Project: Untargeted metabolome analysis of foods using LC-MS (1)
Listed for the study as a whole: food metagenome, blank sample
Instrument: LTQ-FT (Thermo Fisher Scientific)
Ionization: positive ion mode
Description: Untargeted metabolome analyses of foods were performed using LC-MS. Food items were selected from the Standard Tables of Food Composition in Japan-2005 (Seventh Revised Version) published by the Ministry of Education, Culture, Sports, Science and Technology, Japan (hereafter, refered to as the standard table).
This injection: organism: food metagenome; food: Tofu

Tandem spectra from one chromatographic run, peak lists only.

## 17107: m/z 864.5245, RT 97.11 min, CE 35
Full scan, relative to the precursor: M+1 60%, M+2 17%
mz=309.032 int=4
mz=329.255 int=7
mz=330.285 int=6
mz=397.162 int=5
mz=478.396 int=5
mz=551.503 int=4
mz=622.074 int=4
mz=640.328 int=6
mz=656.140 int=6
mz=743.165 int=44
mz=744.346 int=36
mz=847.263 int=100
mz=848.373 int=99

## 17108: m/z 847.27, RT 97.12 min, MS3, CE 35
mz=267.332 int=9
mz=313.328 int=10
mz=329.583 int=10
mz=505.012 int=14
mz=521.232 int=5
mz=567.198 int=9
mz=586.459 int=9
mz=637.040 int=13
mz=639.263 int=16
mz=655.365 int=7
mz=699.423 int=10
mz=703.016 int=8
mz=743.218 int=100
mz=803.212 int=7

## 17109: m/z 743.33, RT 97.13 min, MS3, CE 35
mz=225.084 int=9
mz=311.389 int=13
mz=313.056 int=10
mz=355.321 int=17
mz=373.233 int=66
mz=401.466 int=37
mz=419.138 int=22
mz=507.118 int=43
mz=532.930 int=58
mz=546.919 int=16
mz=595.309 int=41
mz=611.446 int=23
mz=637.054 int=17
mz=639.190 int=100
mz=655.199 int=22
mz=719.417 int=7

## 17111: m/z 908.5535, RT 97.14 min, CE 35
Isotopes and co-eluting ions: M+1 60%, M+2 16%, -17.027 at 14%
mz=329.290 int=18
mz=401.059 int=6
mz=477.299 int=9
mz=521.270 int=5
mz=683.176 int=9
mz=743.158 int=4
mz=787.392 int=48
mz=891.316 int=100

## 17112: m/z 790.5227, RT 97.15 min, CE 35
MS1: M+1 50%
mz=308.880 int=4
mz=491.365 int=6
mz=492.465 int=5
mz=573.315 int=4
mz=613.436 int=5
mz=614.424 int=18
mz=615.436 int=18
mz=631.734 int=15
mz=632.649 int=41
mz=633.363 int=38
mz=650.391 int=8
mz=654.707 int=22
mz=655.569 int=29
mz=672.396 int=12
mz=673.367 int=12
mz=736.657 int=5
mz=737.658 int=5
mz=754.359 int=12
mz=755.334 int=69
mz=772.673 int=30
mz=773.475 int=100
mz=774.413 int=5

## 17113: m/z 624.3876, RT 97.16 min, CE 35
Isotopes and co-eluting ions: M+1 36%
mz=483.399 int=100

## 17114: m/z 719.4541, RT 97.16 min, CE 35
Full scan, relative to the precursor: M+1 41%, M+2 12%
mz=315.370 int=4
mz=351.270 int=9
mz=391.426 int=6
mz=407.191 int=15
mz=479.535 int=10
mz=489.486 int=6
mz=533.610 int=5
mz=548.376 int=8
mz=563.418 int=25
mz=565.656 int=6
mz=577.632 int=8
mz=579.647 int=5
mz=589.678 int=30
mz=593.582 int=100
mz=601.508 int=17
mz=605.417 int=20
mz=615.475 int=5
mz=618.798 int=6
mz=619.498 int=16
mz=700.470 int=10
mz=701.528 int=27
mz=702.290 int=6

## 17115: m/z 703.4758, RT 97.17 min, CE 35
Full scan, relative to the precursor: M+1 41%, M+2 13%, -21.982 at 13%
mz=317.296 int=32
mz=318.331 int=8
mz=335.317 int=27
mz=353.341 int=70
mz=354.283 int=18
mz=373.373 int=41
mz=374.422 int=8
mz=391.399 int=17
mz=407.493 int=8
mz=409.305 int=100
mz=410.412 int=20
mz=545.474 int=46
mz=546.440 int=15
mz=563.529 int=8
mz=589.522 int=8
mz=590.487 int=8
mz=603.530 int=34
mz=604.592 int=12
mz=605.587 int=5
mz=606.361 int=4
mz=685.599 int=17
mz=686.565 int=35

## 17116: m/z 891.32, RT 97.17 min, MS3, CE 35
mz=415.077 int=100
mz=507.372 int=54
mz=787.207 int=56

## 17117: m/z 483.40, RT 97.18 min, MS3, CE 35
mz=170.989 int=40
mz=227.135 int=100

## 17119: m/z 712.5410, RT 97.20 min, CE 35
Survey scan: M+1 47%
mz=351.177 int=9
mz=505.437 int=43
mz=521.361 int=6
mz=523.245 int=6
mz=527.572 int=6
mz=531.579 int=4
mz=544.773 int=9
mz=545.512 int=100
mz=563.463 int=5
mz=627.535 int=52
mz=645.325 int=50
mz=659.511 int=7
mz=663.261 int=14
mz=676.791 int=4
mz=677.593 int=5
mz=694.471 int=6

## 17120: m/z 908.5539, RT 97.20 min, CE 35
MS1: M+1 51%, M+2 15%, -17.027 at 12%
mz=401.282 int=6
mz=477.117 int=10
mz=507.297 int=4
mz=683.013 int=7
mz=699.158 int=4
mz=742.837 int=6
mz=759.280 int=5
mz=787.351 int=37
mz=847.590 int=5
mz=891.444 int=100
